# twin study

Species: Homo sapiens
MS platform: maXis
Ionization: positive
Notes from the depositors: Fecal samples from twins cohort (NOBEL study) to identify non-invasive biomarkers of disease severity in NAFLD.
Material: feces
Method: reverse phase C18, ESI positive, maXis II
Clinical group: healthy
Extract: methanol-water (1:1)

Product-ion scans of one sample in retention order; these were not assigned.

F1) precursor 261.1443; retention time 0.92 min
mz,intensity
86.095,29
96.059,13
99.043,8
128.069,11
130.043,12
132.104,30
133.062,8
133.102,7
158.047,9
170.083,9
171.065,4
185.052,9
192.056,15
198.111,45
201.025,7
207.139,9
212.097,8
218.035,9
224.085,7
224.105,7
227.056,9
231.056,12
231.112,6
231.156,8
236.963,14
238.063,9
239.023,7
239.135,7
243.131,22
244.116,35
250.178,14
255.026,14
259.103,7
261.141,100

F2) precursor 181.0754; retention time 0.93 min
mz,intensity
98.972,6
123.042,7
124.054,10
134.951,3
141.956,10
142.058,5
159.967,13
165.102,3
181.075,100

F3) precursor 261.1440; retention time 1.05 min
mz,intensity
86.105,35
100.077,12
116.988,20
130.045,22
132.101,100
166.101,22
167.104,23
169.087,17
170.117,12
174.130,36
176.980,18
189.974,12
198.111,21
203.040,22
209.116,17
211.029,19
219.935,20
232.051,21
234.986,28
244.116,23
245.114,23
259.030,26

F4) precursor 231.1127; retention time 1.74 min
mz,intensity
84.961,13
105.025,5
109.029,13
130.064,16
131.067,8
143.043,6
143.073,9
148.988,12
149.015,8
157.085,7
158.099,83
159.097,14
160.103,9
162.015,7
168.015,9
168.074,27
175.146,7
186.103,9
188.071,21
198.038,6
205.050,9
214.042,6
214.087,100
215.089,9
229.219,6
231.110,55

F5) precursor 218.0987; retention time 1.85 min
mz,intensity
84.962,27
90.961,17
92.980,23
104.031,32
110.976,12
113.018,27
113.036,74
115.069,12
120.046,17
122.041,100
130.062,14
142.995,13
143.021,9
146.995,10
152.058,16
157.083,11
161.013,29
161.066,92
162.053,13
162.072,17
163.205,7
165.054,11
170.068,59
171.033,15
171.064,16
179.028,15
189.045,15
195.064,8
207.052,29
208.065,7
209.072,13
211.041,6

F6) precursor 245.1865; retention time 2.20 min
mz,intensity
84.082,18
84.968,11
86.097,100
87.101,9
124.088,4
130.087,12
134.997,9
146.123,8
147.113,15
156.109,12
182.154,21
195.012,10
200.178,8
209.137,7
211.144,6
212.138,13
221.158,8
225.039,7
226.084,8
229.079,11
230.062,8
234.071,8
243.008,8
245.188,76

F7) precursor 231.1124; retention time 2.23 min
mz,intensity
117.062,4
130.059,6
131.059,4
139.095,3
143.070,6
146.063,3
157.088,4
158.068,4
158.097,79
159.099,21
161.113,4
167.004,5
167.066,4
168.077,16
169.037,3
169.080,3
172.075,4
179.117,3
184.113,4
185.113,4
186.081,4
186.108,3
187.119,4
188.068,32
189.079,6
197.102,6
199.109,4
206.076,4
208.128,6
214.087,72
215.092,17
222.056,7
231.114,100

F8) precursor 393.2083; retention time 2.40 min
mz,intensity
101.063,6
110.076,7
129.068,8
129.103,8
129.138,7
143.086,8
143.102,8
170.084,7
183.090,9
188.070,8
195.112,8
199.101,7
214.080,7
224.033,11
233.142,9
246.071,7
248.089,7
258.860,8
265.094,8
284.089,7
285.092,7
303.145,7
304.107,7
314.115,7
315.165,7
331.227,7
333.106,7
334.146,11
339.128,7
346.198,10
346.671,10
363.176,7
382.664,7
390.196,7
391.148,15
393.209,100

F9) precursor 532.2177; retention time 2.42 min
mz,intensity
102.054,2
133.086,2
175.119,2
185.125,2
187.107,2
194.075,2
205.063,2
207.070,2
215.141,2
221.058,3
227.096,2
229.124,2
231.065,5
233.071,2
234.074,2
237.088,2
251.068,2
263.064,2
275.089,5
282.091,4
293.073,4
294.072,3
297.114,5
299.100,2
323.078,2
323.099,2
325.103,2
326.110,2
336.060,2
352.083,2
457.107,2
473.144,100
474.147,20
475.153,3
522.253,2
532.216,62

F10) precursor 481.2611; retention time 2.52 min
mz,intensity
84.079,15
87.042,8
95.048,9
130.085,12
133.051,9
137.075,10
138.035,13
157.060,8
160.072,9
162.080,10
174.070,9
175.032,8
175.076,9
175.129,8
183.151,12
194.118,11
224.091,10
225.126,9
227.136,12
233.089,9
282.192,10
283.089,10
294.140,9
301.100,10
331.110,10
340.129,10
372.081,11
382.691,14
433.179,10
438.164,10
439.711,12
443.082,10
460.059,10
472.203,9
479.204,10
481.265,100

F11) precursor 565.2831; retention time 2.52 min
mz,intensity
84.083,12
86.098,8
95.085,5
98.033,4
115.067,5
123.083,5
128.061,5
194.033,6
196.126,4
205.058,6
207.094,5
211.014,5
219.024,5
221.142,5
236.037,5
239.062,5
241.073,6
245.038,5
249.101,4
261.058,8
282.061,4
289.131,5
298.101,4
319.653,5
338.164,5
341.128,6
381.115,4
420.739,5
436.119,4
467.164,7
491.201,4
491.693,5
529.176,5
529.606,6
556.909,4
565.281,100

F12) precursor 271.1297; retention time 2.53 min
mz,intensity
90.966,7
94.077,6
100.987,3
105.069,4
115.032,5
116.070,7
119.000,6
145.021,9
150.113,5
159.072,7
161.065,4
163.028,4
169.042,5
170.103,2
178.097,6
189.058,8
205.094,7
207.056,9
224.127,5
225.065,5
227.117,8
230.096,6
233.056,4
233.160,5
234.066,4
237.053,4
246.078,6
247.101,7
249.127,4
271.129,100

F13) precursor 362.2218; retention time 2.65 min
mz,intensity
80.054,28
87.044,4
89.059,100
90.063,6
91.064,2
102.068,42
107.068,3
111.072,11
113.058,1
124.080,31
131.069,4
133.085,86
134.092,4
142.094,2
146.093,10
155.098,10
156.101,1
164.103,3
168.108,2
175.094,1
177.112,17
178.114,1
197.106,1
207.053,1
221.135,1
222.143,1
251.080,1

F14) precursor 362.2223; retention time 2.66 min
mz,intensity
80.054,26
81.058,2
87.025,1
87.045,5
89.060,100
89.126,1
90.064,6
91.071,1
95.054,1
102.068,31
107.067,2
111.073,9
112.077,3
117.057,1
117.092,2
124.082,24
125.024,1
125.081,1
133.056,3
133.085,57
142.095,3
146.091,10
155.098,15
164.103,2
177.113,15
178.121,2
190.107,2
199.128,2
203.076,1
221.139,2
223.151,1
236.172,2
239.146,3
262.125,1
265.163,2
283.173,3

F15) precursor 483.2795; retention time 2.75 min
mz,intensity
80.056,6
86.098,5
87.041,7
87.057,5
89.060,100
95.049,5
119.087,5
124.085,5
131.068,5
133.085,63
134.089,4
144.077,25
151.016,5
155.093,9
156.070,5
166.088,44
167.097,5
171.047,5
172.074,9
177.113,28
188.067,5
188.103,9
198.059,5
206.125,4
210.114,7
221.134,5
302.147,5
303.164,5
316.072,4
386.246,4
402.119,9
406.176,4
455.674,5
460.307,4
479.240,6
481.156,5

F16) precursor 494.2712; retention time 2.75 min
mz,intensity
80.053,4
87.048,4
89.060,54
102.068,17
103.044,2
107.065,3
111.073,6
124.079,10
131.070,3
133.085,38
134.092,4
144.078,12
146.094,8
155.098,6
160.990,3
163.030,3
164.104,3
166.086,7
175.096,2
177.111,15
179.136,2
180.103,2
181.037,4
188.105,4
210.115,4
221.137,3
230.119,3
235.117,3
251.078,4
315.152,2
394.344,3
491.258,13
491.763,9
492.194,3
492.266,9
494.271,100

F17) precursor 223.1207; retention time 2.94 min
mz,intensity
84.080,10
110.057,12
120.077,9
128.968,10
137.042,5
153.071,8
165.068,9
166.049,10
179.075,12
180.078,16
190.058,7
191.068,10
192.080,100
193.088,10
207.095,15
211.143,53

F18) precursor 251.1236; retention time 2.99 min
mz,intensity
79.054,6
137.050,6
142.971,14
152.071,5
157.056,9
165.091,4
173.005,7
175.027,6
178.061,6
226.110,9
229.041,9
234.073,7
251.126,100

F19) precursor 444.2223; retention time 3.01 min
mz,intensity
84.080,2
113.035,2
130.056,2
140.048,2
152.055,2
153.065,2
163.058,2
164.051,3
165.068,4
166.065,4
167.074,3
169.063,5
178.062,3
178.083,2
179.072,5
180.079,6
182.095,2
189.053,2
190.065,6
192.072,10
193.089,3
195.159,2
196.072,3
205.077,10
206.084,14
207.092,100
208.093,17
209.128,9
210.134,5
223.089,2
227.061,3
235.100,4
400.200,3
415.214,2
441.241,2
444.221,7

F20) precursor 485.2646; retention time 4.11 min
mz,intensity
153.057,5
165.069,8
176.068,8
177.060,8
178.077,24
179.084,8
190.061,16
191.080,36
192.079,24
193.072,5
193.090,7
201.092,6
205.228,6
208.095,7
219.090,37
220.094,18
235.110,56
236.110,12
263.115,84
264.121,12
300.202,7
369.201,9
375.777,6
383.252,6
386.220,7
411.235,22
412.245,10
413.236,19
414.241,11
429.253,11
439.246,20
440.254,8
453.156,6
457.258,100
458.268,15
485.264,88

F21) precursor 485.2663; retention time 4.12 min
mz,intensity
149.085,4
165.068,21
178.078,27
179.082,16
180.082,5
190.065,36
191.077,35
192.080,53
193.085,15
194.103,5
207.105,5
210.091,6
210.986,7
219.093,46
220.094,17
231.151,5
235.112,61
236.115,8
263.117,100
264.128,19
347.199,4
386.229,6
411.214,8
411.238,11
413.227,9
414.509,6
429.207,5
429.246,10
439.197,9
439.249,6
440.261,9
457.262,49
458.267,13
459.258,8
481.410,5
485.259,45

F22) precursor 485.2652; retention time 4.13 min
mz,intensity
76.038,6
117.073,6
165.069,11
168.054,8
177.061,9
179.087,26
180.092,6
190.059,13
191.075,23
192.079,41
193.097,7
197.076,6
197.126,9
219.091,17
220.088,8
235.113,35
236.116,27
237.100,9
263.116,100
264.119,15
286.110,7
300.174,13
301.172,9
314.822,6
411.208,8
411.248,15
413.230,27
414.233,9
429.242,6
438.829,6
439.203,8
439.239,14
452.207,7
457.263,68
458.262,19
485.266,88

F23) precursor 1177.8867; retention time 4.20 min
mz,intensity
93.080,2
149.132,3
161.134,5
175.141,2
193.120,3
195.141,3
201.166,2
207.144,2
213.122,4
213.161,2
215.181,5
243.173,3
243.213,3
247.170,4
248.174,3
275.192,2
276.203,2
321.254,6
337.249,3
339.270,7
355.266,3
356.262,3
357.278,100
357.321,4
358.284,26
359.280,4
375.286,8
376.285,4
381.008,2
436.671,2
507.260,2
587.781,2
767.613,4
785.594,33
785.688,3
786.612,16

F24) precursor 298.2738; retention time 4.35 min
mz,intensity
81.070,10
84.079,2
95.085,6
123.113,2
137.132,3
142.159,4
156.036,3
162.101,2
180.026,3
181.057,2
187.071,3
227.985,3
235.236,3
236.031,2
236.841,3
240.267,1
251.194,2
252.149,1
252.269,100
252.928,2
253.274,22
253.866,1
254.079,2
254.276,5
257.248,4
269.132,3
270.269,2
274.826,2
275.255,5
281.243,2
282.280,2
284.962,2
285.261,1
292.074,2
296.158,2
298.271,76

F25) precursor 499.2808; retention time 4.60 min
mz,intensity
86.059,23
145.080,5
165.070,21
168.053,11
178.081,19
179.088,12
186.039,5
190.067,14
191.073,29
192.080,58
193.087,11
194.059,5
198.064,6
203.084,5
206.103,11
207.085,11
215.150,6
233.106,37
245.192,6
249.133,21
250.122,8
253.106,5
260.063,5
277.133,38
277.330,6
386.221,32
387.216,9
425.261,10
427.247,23
428.257,6
453.268,30
454.272,7
471.274,72
472.279,11
497.354,6
499.281,100

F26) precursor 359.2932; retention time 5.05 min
mz,intensity
82.074,7
105.034,5
107.087,5
109.098,5
119.087,8
135.115,6
147.117,6
149.131,11
159.088,5
163.144,5
167.105,6
177.169,12
178.164,5
179.147,5
195.139,14
203.025,7
205.199,12
210.159,7
217.194,9
229.113,5
231.201,7
231.223,13
237.183,7
249.188,14
301.199,5
303.237,5
316.267,5
318.196,5
320.131,6
323.273,12
332.310,5
341.282,15
342.288,13
357.140,6
357.275,9
359.290,100

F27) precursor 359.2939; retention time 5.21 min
mz,intensity
134.111,5
149.129,9
151.116,5
163.147,7
165.128,6
176.153,5
177.159,12
181.122,16
189.144,6
191.189,7
196.038,5
201.163,5
205.192,8
209.165,5
217.197,10
229.187,10
231.205,14
235.170,7
237.102,5
241.040,5
245.187,5
245.242,6
246.233,5
248.805,5
249.186,9
276.164,6
278.209,5
323.278,8
324.279,6
336.140,5
340.176,5
341.293,8
342.203,5
342.291,6
357.277,7
359.297,100

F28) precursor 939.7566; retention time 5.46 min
mz,intensity
159.067,10
178.021,6
248.120,7
249.148,5
257.125,5
284.075,5
321.210,18
322.222,5
323.256,5
337.092,6
339.222,59
340.224,36
340.261,6
341.239,5
345.246,11
356.957,5
357.232,100
357.266,13
358.231,8
361.220,6
366.684,6
372.216,6
375.242,21
414.368,7
530.296,7
533.325,5
580.396,6
637.822,5
639.381,5
639.486,83
640.498,40
641.463,6
653.377,5
789.455,5
874.957,5
886.031,6

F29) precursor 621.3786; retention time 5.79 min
mz,intensity
81.068,3
93.070,2
95.087,2
107.084,2
119.084,3
129.065,2
131.086,3
133.098,4
145.103,2
147.113,3
148.119,1
155.016,1
156.126,1
172.128,1
179.110,2
185.091,3
185.130,3
186.138,2
189.159,2
197.126,2
208.146,2
213.166,2
239.181,2
245.149,3
247.172,2
254.201,2
273.185,1
322.276,2
337.200,2
337.249,3
355.262,100
356.267,21
357.275,2
373.271,22
374.276,7
437.336,3

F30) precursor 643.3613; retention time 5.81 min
mz,intensity
166.042,6
177.052,7
179.064,5
194.031,6
215.176,4
224.994,6
251.020,7
253.065,5
313.133,6
341.165,6
355.264,6
357.291,8
358.275,6
373.180,6
375.270,4
405.239,5
412.067,6
413.266,17
414.259,6
445.133,6
489.042,4
561.173,6
632.616,3
641.410,7
643.355,100

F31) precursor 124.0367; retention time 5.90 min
mz,intensity
81.071,11
124.037,100

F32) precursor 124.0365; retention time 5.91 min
mz,intensity
84.956,7
98.057,7
104.042,21
124.037,100

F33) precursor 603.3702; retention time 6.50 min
mz,intensity
81.068,3
119.082,5
145.101,3
147.117,3
149.134,5
157.096,3
173.091,3
174.135,3
181.101,5
185.094,6
199.104,3
199.147,3
202.169,4
222.084,3
228.181,3
231.106,8
233.142,3
237.050,3
245.156,9
250.166,4
304.878,3
309.258,22
310.261,6
337.250,14
338.251,7
339.236,3
355.264,100
356.273,15
358.262,4
373.273,17
374.278,10
539.355,3
540.296,4
547.356,3
600.458,3
600.852,3

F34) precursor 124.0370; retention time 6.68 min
mz,intensity
112.036,15
124.036,100

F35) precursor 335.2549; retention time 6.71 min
mz,intensity
139.038,6
171.117,8
277.137,5
317.200,4
318.061,4
319.216,6
335.250,100

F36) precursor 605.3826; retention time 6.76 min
mz,intensity
109.101,3
113.058,2
121.108,2
131.085,2
133.105,2
135.115,4
147.117,5
150.136,2
161.133,3
167.106,2
169.064,2
175.147,2
177.116,2
185.096,3
203.179,2
204.180,2
207.137,2
211.146,2
215.181,2
221.153,3
230.199,2
231.104,3
237.198,2
243.215,4
247.168,5
287.201,2
311.271,2
321.255,2
339.265,14
340.267,3
357.218,2
357.279,100
358.283,29
359.288,4
375.283,2
541.360,3

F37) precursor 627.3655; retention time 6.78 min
mz,intensity
87.987,6
123.073,7
128.148,8
137.096,5
164.084,6
175.088,4
194.986,5
210.092,6
211.133,9
215.106,8
227.057,5
232.112,5
233.118,5
253.086,5
294.112,6
363.174,4
395.132,6
397.228,6
397.271,37
398.273,9
421.152,3
481.026,6
491.170,5
550.789,4
563.747,5
597.186,7
625.345,5
625.422,5
625.544,7
627.369,100

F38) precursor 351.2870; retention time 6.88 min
mz,intensity
121.120,11
162.000,7
176.976,11
181.090,11
196.022,12
207.126,9
220.882,16
249.149,15
331.302,5
338.138,13
351.289,100

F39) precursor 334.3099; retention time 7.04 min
mz,intensity
81.070,13
85.101,5
95.052,6
95.086,7
98.102,7
107.048,7
115.070,7
123.117,5
126.095,6
182.156,11
185.103,7
272.077,4
334.312,100

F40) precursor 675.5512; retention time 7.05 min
mz,intensity
127.038,4
207.103,7
209.081,7
222.890,7
253.101,7
288.245,6
293.107,6
301.073,6
302.095,4
319.084,11
347.176,6
347.290,4
349.199,4
349.271,100
350.275,23
351.275,8
352.701,6
371.219,5
373.275,4
386.188,4
394.366,6
429.268,16
469.204,8
473.287,4
499.184,6
594.869,5
655.565,5
657.509,6
672.365,5
673.281,6
673.471,6
673.570,5
675.544,7
